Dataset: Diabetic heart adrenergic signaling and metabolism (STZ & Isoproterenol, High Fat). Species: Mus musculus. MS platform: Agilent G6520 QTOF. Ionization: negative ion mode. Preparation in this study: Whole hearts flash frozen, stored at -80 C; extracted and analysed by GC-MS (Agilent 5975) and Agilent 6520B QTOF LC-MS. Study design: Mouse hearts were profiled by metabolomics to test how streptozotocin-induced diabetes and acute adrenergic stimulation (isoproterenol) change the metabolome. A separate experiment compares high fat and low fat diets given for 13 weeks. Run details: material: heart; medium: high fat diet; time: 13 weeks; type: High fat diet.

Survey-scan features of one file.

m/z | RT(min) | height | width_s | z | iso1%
192.954 | 12.35 | 1.0e3 | 4 | - | -
776.533 | 12.35 | 1.0e3 | 66 | - | -
286.797 | 12.35 | 9.5e2 | 12 | - | -
134.934 | 12.37 | 1.0e3 | 13 | - | -
378.092 | 12.39 | 1.9e3 | 9 | - | -
959.456 | 12.39 | 1.4e3 | 88 | - | -
282.993 | 12.39 | 1.1e3 | 13 | - | -
171.001 | 12.39 | 9.6e2 | 10 | - | -
354.767 | 12.39 | 8.8e2 | 32 | - | -
180.945 | 12.40 | 1.0e3 | 21 | - | -
789.507 | 12.42 | 1.7e3 | 215 | - | -
230.835 | 12.42 | 1.5e3 | 30 | - | -
110.894 | 12.44 | 3.7e3 | 113 | - | -
112.046 | 12.44 | 1.4e3 | 73 | - | -
201.058 | 12.44 | 1.2e3 | 13 | - | -
303.222 | 12.44 | 1.2e3 | 102 | - | -
185.081 | 12.44 | 1.2e3 | 20 | - | -
764.493 | 12.44 | 1.1e3 | 117 | - | -
432.724 | 12.44 | 1.0e3 | 10 | - | -
828.971 | 12.44 | 8.4e2 | 12 | - | -
192.949 | 12.45 | 1.2e3 | 7 | - | -
232.830 | 12.45 | 9.2e2 | 25 | - | -
230.904 | 12.47 | 1.4e3 | 24 | - | -
287.055 | 12.47 | 1.2e3 | 4 | - | -
416.747 | 12.47 | 1.2e3 | 28 | - | -
249.018 | 12.47 | 1.0e3 | 28 | - | -
384.712 | 12.47 | 9.5e2 | 9 | - | -
288.050 | 12.49 | 1.3e3 | 11 | - | -
221.018 | 12.49 | 1.3e3 | 9 | - | -
196.914 | 12.49 | 1.2e3 | 10 | - | -
214.863 | 12.49 | 1.1e3 | 36 | - | -
254.867 | 12.49 | 8.4e2 | 22 | - | -
517.267 | 12.49 | 8.4e2 | 12 | - | -
763.488 | 12.50 | 3.0e3 | 171 | - | -
201.056 | 12.50 | 1.5e3 | 28 | - | -
248.965 | 12.50 | 9.7e2 | 11 | - | -
327.217 | 12.50 | 8.7e2 | 16 | - | -
166.011 | 12.52 | 4.3e3 | 9 | - | -
359.980 | 12.52 | 1.5e3 | 10 | - | -
635.189 | 12.52 | 1.2e3 | 86 | - | -
205.070 | 12.52 | 1.1e3 | 23 | - | -
233.976 | 12.52 | 9.5e2 | 9 | - | -
253.209 | 12.52 | 8.9e2 | 12 | - | -
219.022 | 12.53 | 3.0e3 | 22 | - | -
243.066 | 12.53 | 1.4e3 | 26 | - | -
324.005 | 12.53 | 1.3e3 | 9 | - | -
304.767 | 12.53 | 1.3e3 | 96 | - | -
961.451 | 12.53 | 1.1e3 | 90 | - | -
862.504 | 12.53 | 9.7e2 | 6 | - | -
489.252 | 12.53 | 9.1e2 | 21 | - | -
146.094 | 12.55 | 2.4e3 | 29 | - | -
179.047 | 12.55 | 1.2e3 | 10 | - | -
282.999 | 12.55 | 8.5e2 | 21 | - | -
788.500 | 12.57 | 2.8e3 | 192 | - | -
203.049 | 12.57 | 1.7e3 | 25 | - | -
230.902 | 12.57 | 1.3e3 | 74 | - | -
286.796 | 12.57 | 9.8e2 | 11 | - | -
167.072 | 12.57 | 9.7e2 | 23 | - | -
443.118 | 12.58 | 1.6e3 | 48 | - | -
529.272 | 12.58 | 9.9e2 | 85 | - | -
862.517 | 12.58 | 9.7e2 | 9 | - | -
176.039 | 12.58 | 8.9e2 | 65 | - | -
132.933 | 12.60 | 3.1e3 | 115 | - | -
307.055 | 12.60 | 2.0e3 | 10 | - | -
188.896 | 12.60 | 2.0e3 | 92 | - | -
336.806 | 12.60 | 9.5e2 | 12 | - | -
489.261 | 12.60 | 9.3e2 | 27 | - | -
345.079 | 12.60 | 8.8e2 | 15 | - | -
181.021 | 12.62 | 4.7e3 | 35 | - | -
195.043 | 12.62 | 2.9e3 | 10 | - | -
196.911 | 12.62 | 1.2e3 | 7 | - | -
165.034 | 12.62 | 1.1e3 | 10 | - | -
342.814 | 12.63 | 1.5e3 | 48 | - | -
370.741 | 12.63 | 1.4e3 | 37 | - | -
503.257 | 12.63 | 1.1e3 | 56 | - | -
327.222 | 12.63 | 1.1e3 | 43 | - | -
288.796 | 12.63 | 9.0e2 | 10 | - | -
134.931 | 12.63 | 8.7e2 | 13 | - | -
284.256 | 12.63 | 8.7e2 | 70 | - | -
363.062 | 12.65 | 2.2e3 | 25 | - | -
192.949 | 12.65 | 1.2e3 | 61 | - | -
426.703 | 12.65 | 1.0e3 | 80 | - | -
254.872 | 12.65 | 8.8e2 | 10 | - | -
156.984 | 12.67 | 4.4e3 | 77 | - | -
336.801 | 12.67 | 1.1e3 | 36 | - | -
230.835 | 12.68 | 1.6e3 | 6 | - | -
432.719 | 12.68 | 1.4e3 | 30 | - | -
490.681 | 12.68 | 1.1e3 | 25 | - | -
818.541 | 12.68 | 9.6e2 | 49 | - | -
145.051 | 12.70 | 1.8e3 | 63 | - | -
487.265 | 12.70 | 1.4e3 | 95 | - | -
225.091 | 12.72 | 4.5e3 | 24 | 1 | 20
196.916 | 12.72 | 1.6e3 | 30 | - | -
334.811 | 12.72 | 1.1e3 | 27 | - | -
294.811 | 12.73 | 4.5e3 | 97 | - | -
111.014 | 12.75 | 1.0e3 | 6 | - | -
871.541 | 12.75 | 9.7e2 | 54 | - | -
221.018 | 12.75 | 8.8e2 | 23 | - | -
443.115 | 12.77 | 1.5e3 | 8 | - | -
276.843 | 12.78 | 3.4e3 | 96 | - | -
